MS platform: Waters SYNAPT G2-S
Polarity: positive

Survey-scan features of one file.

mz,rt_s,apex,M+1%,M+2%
271.150,613,1.8e2,-,-
207.132,613,1.8e2,-,-
199.165,613,1.6e2,-,-
165.087,613,1.4e2,-,-
99.954,613,1.4e2,-,-
175.107,614,3.9e2,-,-
199.146,614,3.7e2,-,-
151.106,614,2.3e2,-,-
249.144,614,1.5e2,-,-
153.109,614,1.5e2,-,-
414.276,614,1.4e2,-,-
123.075,614,1.4e2,-,-
177.160,614,1.1e2,-,-
311.150,615,4.4e2,-,-
146.975,615,3.0e2,-,-
284.237,615,3.0e2,-,-
203.104,615,3.0e2,-,-
191.102,615,2.7e2,-,-
287.164,615,2.3e2,-,-
145.949,615,2.0e2,-,-
77.032,615,1.9e2,-,-
172.972,615,1.4e2,-,-
371.193,616,2.5e2,-,-
354.196,616,2.4e2,-,-
179.137,616,2.2e2,-,-
165.122,616,2.1e2,-,-
232.887,619,2.0e2,-,-
105.947,620,3.4e2,-,-
149.054,620,3.0e2,-,-
271.263,620,2.8e2,-,-
273.093,620,2.7e2,-,-
293.211,620,2.4e2,-,-
126.965,620,2.4e2,-,-
308.207,620,2.3e2,-,-
112.960,620,2.0e2,-,-
309.168,620,1.9e2,-,-
183.092,620,1.6e2,-,-
183.958,620,1.3e2,-,-
122.958,622,4.3e2,-,-
413.277,622,4.1e2,-,-
117.953,622,2.7e2,-,-
275.163,622,2.3e2,-,-
135.110,622,2.1e2,-,-
265.178,624,4.6e2,-,-
423.240,624,4.4e2,-,-
312.330,624,3.0e2,-,-
317.051,624,2.6e2,-,-
167.138,624,2.4e2,-,-
116.969,624,2.3e2,-,-
261.131,624,2.2e2,-,-
261.147,624,2.1e2,-,-
115.973,624,1.8e2,-,-
305.155,624,1.7e2,-,-
367.268,624,1.6e2,-,-
137.090,624,1.6e2,-,-
144.976,626,4.8e2,-,-
179.103,626,4.5e2,-,-
419.180,626,4.2e2,-,-
338.345,626,3.6e2,-,-
109.963,626,3.1e2,-,-
277.178,626,2.8e2,-,-
193.119,626,2.2e2,-,-
217.119,626,2.0e2,-,-
291.194,626,2.0e2,-,-
91.498,626,1.9e2,-,-
339.161,626,1.8e2,-,-
236.165,628,4.2e2,-,-
251.161,628,3.3e2,-,-
250.178,628,3.3e2,-,-
163.144,628,2.4e2,-,-
279.193,628,2.4e2,-,-
309.186,628,2.1e2,-,-
305.211,628,1.9e2,-,-
335.131,628,1.6e2,-,-
140.955,628,1.6e2,-,-
215.887,631,4.5e2,-,-
111.085,631,4.2e2,-,-
284.295,631,3.9e2,-,-
90.500,631,2.8e2,-,-
138.967,631,2.5e2,-,-
199.146,631,2.2e2,-,-
335.187,633,2.6e2,-,-
158.093,633,2.3e2,-,-
117.063,633,1.6e2,-,-
230.887,634,3.3e2,-,-
111.961,634,2.4e2,-,-
219.171,634,2.3e2,-,-
267.159,638,2.7e2,-,-
81.063,640,3.6e2,-,-
372.657,642,4.7e2,-,-
510.207,645,2.7e2,-,-
121.095,647,3.5e2,-,-
236.165,649,4.4e2,-,-
415.129,649,2.9e2,-,-
233.150,649,2.7e2,-,-
207.171,649,2.7e2,-,-
373.015,649,2.6e2,-,-
159.111,649,2.5e2,-,-
221.150,649,2.5e2,-,-
105.063,649,2.1e2,-,-
399.156,651,4.1e2,-,-
173.075,651,4.0e2,-,-
355.212,651,2.9e2,-,-
138.966,651,2.7e2,-,-
107.079,651,2.6e2,-,-
125.958,651,2.2e2,-,-
413.271,652,3.3e2,-,-
251.092,652,2.7e2,-,-
156.037,652,2.0e2,-,-
233.077,652,1.9e2,-,-
349.137,652,1.9e2,-,-
315.179,652,1.9e2,-,-
381.186,652,1.9e2,-,-
192.144,652,1.7e2,-,-
123.111,652,1.6e2,-,-
153.123,654,3.6e2,-,-
149.127,654,2.9e2,-,-
460.204,654,2.8e2,-,-
185.109,654,2.8e2,-,-
398.171,654,2.6e2,-,-
167.982,654,2.6e2,-,-
250.861,654,2.4e2,-,-
167.137,654,2.3e2,-,-
395.176,654,2.3e2,-,-
115.973,654,2.2e2,-,-
125.980,654,1.9e2,-,-
253.215,657,4.7e2,-,-
291.137,657,4.7e2,-,-
199.177,657,3.8e2,-,-
523.209,657,3.7e2,-,-
183.109,657,3.5e2,-,-
177.123,657,2.8e2,-,-
453.219,659,4.3e2,-,-
329.208,659,3.1e2,-,-
143.975,659,3.0e2,-,-
309.152,659,3.0e2,-,-
214.250,659,3.0e2,-,-
372.291,659,2.9e2,-,-
146.975,659,2.9e2,-,-
277.216,659,2.4e2,-,-
92.960,659,2.0e2,-,-
145.095,659,1.9e2,-,-
251.201,661,4.1e2,-,-
77.031,661,3.6e2,-,-
381.264,661,3.5e2,-,-
242.883,661,3.0e2,-,-
142.978,661,2.5e2,-,-
171.097,661,2.3e2,-,-
297.215,661,1.9e2,-,-
559.294,663,4.6e2,-,-
140.989,663,4.4e2,-,-
365.200,663,4.0e2,-,-
101.958,663,3.3e2,-,-
279.232,663,2.8e2,-,-
174.145,663,2.5e2,-,-
210.183,663,2.2e2,-,-
507.214,663,1.9e2,-,-
309.210,663,1.6e2,-,-
576.322,665,3.7e2,-,-
126.955,665,3.4e2,-,-
232.889,665,2.7e2,-,-
265.253,665,1.7e2,-,-
295.226,666,4.6e2,-,-
323.163,666,3.8e2,-,-
194.114,666,3.5e2,-,-
135.075,666,2.8e2,-,-
436.208,666,2.7e2,-,-
112.961,666,2.6e2,-,-
127.973,666,2.5e2,-,-
441.306,666,2.3e2,-,-
279.193,666,2.3e2,-,-
125.075,666,2.1e2,-,-
213.109,666,1.8e2,-,-
203.104,666,1.4e2,-,-
197.125,669,4.3e2,-,-
209.150,669,3.5e2,-,-
131.079,669,1.6e2,-,-
271.170,671,4.8e2,-,-
113.053,671,3.8e2,-,-
729.339,671,3.3e2,-,-
157.079,671,2.7e2,-,-
87.998,673,3.6e2,-,-
372.196,673,3.3e2,-,-
159.112,673,3.1e2,-,-
281.175,673,2.8e2,-,-
367.266,673,1.5e2,-,-
137.127,673,1.3e2,-,-
413.274,675,4.5e2,-,-
236.168,675,3.5e2,-,-
133.095,675,3.5e2,-,-
170.092,675,1.9e2,-,-
121.095,677,2.9e2,-,-
269.193,677,2.4e2,-,-
142.986,677,1.9e2,-,-
261.109,679,3.8e2,-,-
281.102,679,3.1e2,-,-
91.048,679,3.1e2,-,-
245.152,679,2.5e2,-,-
321.243,679,2.3e2,-,-
436.353,682,3.9e2,-,-
229.137,684,3.5e2,-,-
111.073,684,2.9e2,-,-
177.109,684,2.9e2,-,-
429.250,684,2.3e2,-,-
192.135,684,1.7e2,-,-
154.986,684,1.6e2,-,-
83.078,686,3.8e2,-,-
233.074,686,2.9e2,-,-
323.183,686,2.7e2,-,-
523.197,686,2.7e2,-,-
143.975,686,2.6e2,-,-
223.168,686,2.1e2,-,-
199.166,688,4.5e2,-,-
261.184,688,3.4e2,-,-
181.155,688,3.0e2,-,-
289.216,688,2.9e2,-,-
476.180,688,2.6e2,-,-
199.146,688,2.2e2,-,-
428.384,688,1.4e2,-,-
165.986,690,4.6e2,-,-
427.289,690,4.4e2,-,-
181.103,690,3.5e2,-,-
171.146,690,3.5e2,-,-
658.498,690,2.3e2,-,-
449.267,690,2.2e2,-,-
307.226,690,1.9e2,-,-
90.500,692,3.2e2,-,-
248.860,692,2.7e2,-,-
172.129,692,2.6e2,-,-
133.969,692,2.0e2,-,-
237.182,695,4.5e2,-,-
245.878,695,4.4e2,-,-
309.185,695,4.1e2,-,-
136.080,695,3.6e2,-,-
183.111,695,3.5e2,-,-
297.243,695,1.9e2,-,-
449.275,697,3.4e2,-,-
174.145,697,3.2e2,-,-
372.191,697,2.5e2,-,-
175.129,697,2.3e2,-,-
164.075,697,2.0e2,-,-
170.092,698,4.0e2,-,-
139.106,698,3.8e2,-,-
215.887,698,3.6e2,-,-
398.173,698,2.9e2,-,-
140.111,698,2.5e2,-,-
269.208,700,4.6e2,-,-
435.205,700,4.6e2,-,-
465.256,700,4.2e2,-,-
253.216,700,4.2e2,-,-
187.143,700,3.8e2,-,-
621.344,700,3.2e2,-,-
359.173,700,2.6e2,-,-
476.319,700,2.6e2,-,-
137.002,700,2.6e2,-,-
279.229,700,2.6e2,-,-
213.182,700,2.3e2,-,-
109.963,700,2.3e2,-,-
253.105,700,2.0e2,-,-
203.140,700,1.8e2,-,-
395.216,702,4.4e2,-,-
102.948,702,4.3e2,-,-
117.063,702,4.2e2,-,-
91.498,702,4.0e2,-,-
127.974,702,3.7e2,-,-
205.192,702,3.7e2,-,-
195.026,702,3.6e2,-,-
123.111,702,3.0e2,-,-
241.067,702,2.9e2,-,-
192.142,702,2.3e2,-,-
251.196,702,2.1e2,-,-
213.107,702,2.0e2,-,-
381.186,702,1.9e2,-,-
377.173,702,1.5e2,-,-
752.621,702,1.5e2,-,-
507.236,704,3.4e2,-,-
97.068,704,2.8e2,-,-
319.226,704,2.5e2,-,-
217.192,704,2.3e2,-,-
91.022,704,2.3e2,-,-
565.377,707,4.4e2,-,-
179.030,707,4.0e2,-,-
920.599,707,3.7e2,-,-
119.079,707,3.4e2,-,-
397.277,707,2.3e2,-,-
175.108,707,1.9e2,-,-
151.018,707,1.9e2,-,-
197.126,709,3.7e2,-,-
152.997,709,1.8e2,-,-
313.235,711,3.5e2,-,-
251.090,711,2.8e2,-,-
551.350,711,2.6e2,-,-
309.210,711,2.4e2,-,-
115.973,711,2.3e2,-,-
200.197,711,1.8e2,-,-
155.101,713,1.6e2,-,-
213.146,715,3.3e2,-,-
263.236,715,2.6e2,-,-
374.325,717,3.1e2,-,-
413.224,717,2.4e2,-,-
250.859,717,2.1e2,-,-
202.103,717,2.1e2,-,-
225.088,721,4.3e2,-,-
326.382,721,3.2e2,-,-
125.077,721,2.7e2,-,-
178.105,723,3.2e2,-,-
179.104,723,2.9e2,-,-
166.093,723,2.4e2,-,-
510.285,723,2.1e2,-,-
291.231,724,2.9e2,-,-
230.245,724,2.7e2,-,-
271.208,724,2.2e2,-,-
163.106,724,2.0e2,-,-
307.227,726,4.0e2,-,-
366.148,726,4.0e2,-,-
167.087,726,2.5e2,-,-
101.957,726,2.4e2,-,-
154.112,726,2.0e2,-,-
255.229,728,4.2e2,-,-
579.335,728,3.7e2,-,-
117.953,728,3.6e2,-,-
356.303,728,3.4e2,-,-
219.208,728,2.6e2,-,-
357.243,728,2.6e2,-,-
113.053,728,2.4e2,-,-
241.068,728,1.9e2,-,-
381.114,730,4.7e2,-,-
135.074,730,4.6e2,-,-
284.237,730,3.6e2,-,-
223.204,730,3.2e2,-,-
95.079,734,3.4e2,-,-
460.204,734,3.2e2,-,-
199.177,734,2.7e2,-,-
250.176,734,2.5e2,-,-
187.093,736,2.3e2,-,-
197.125,736,2.0e2,-,-
100.504,738,3.7e2,-,-
167.983,738,3.3e2,-,-
972.767,738,2.3e2,-,-
421.247,739,3.4e2,-,-
237.220,739,3.2e2,-,-
351.197,739,2.7e2,-,-
239.086,739,2.6e2,-,-
317.209,739,2.5e2,-,-
313.164,741,2.9e2,-,-
133.095,741,2.4e2,-,-
329.212,741,2.0e2,-,-
337.239,741,2.0e2,-,-
137.102,743,3.6e2,-,-
235.202,743,2.5e2,-,-
575.389,746,4.0e2,-,-
123.110,746,4.0e2,-,-
105.063,746,3.7e2,-,-
250.178,746,2.6e2,-,-
326.382,746,2.2e2,-,-
537.502,746,2.0e2,-,-
705.516,748,1.8e2,-,-
369.130,750,3.8e2,-,-
241.215,750,3.7e2,-,-
173.074,750,3.0e2,-,-
247.240,750,2.8e2,-,-
322.184,750,2.4e2,-,-
962.456,750,1.8e2,-,-
383.265,750,1.7e2,-,-
611.377,751,3.3e2,-,-
163.144,751,2.4e2,-,-
677.496,752,3.3e2,-,-
804.529,752,2.4e2,-,-
729.520,752,2.4e2,-,-
281.101,754,3.3e2,-,-
595.895,754,2.8e2,-,-
164.115,754,2.4e2,-,-
313.276,754,2.2e2,-,-
747.589,755,3.2e2,-,-
421.240,755,3.1e2,-,-
91.048,755,2.4e2,-,-
785.315,755,1.7e2,-,-
507.343,758,4.8e2,-,-
158.091,758,2.7e2,-,-
397.302,760,4.0e2,-,-
237.183,760,3.6e2,-,-
561.244,760,2.5e2,-,-
217.115,760,2.4e2,-,-
669.645,762,3.4e2,-,-
329.189,762,2.9e2,-,-
179.060,762,2.1e2,-,-
139.103,762,1.9e2,-,-
928.730,764,3.9e2,-,-
427.315,764,2.7e2,-,-
506.200,766,4.3e2,-,-
241.067,766,3.3e2,-,-
275.238,766,2.0e2,-,-
197.126,768,3.8e2,-,-
199.145,768,3.5e2,-,-
263.236,768,3.2e2,-,-
115.973,768,2.8e2,-,-
327.203,768,2.8e2,-,-
663.451,771,3.8e2,-,-
365.212,771,3.2e2,-,-
248.861,771,3.2e2,-,-
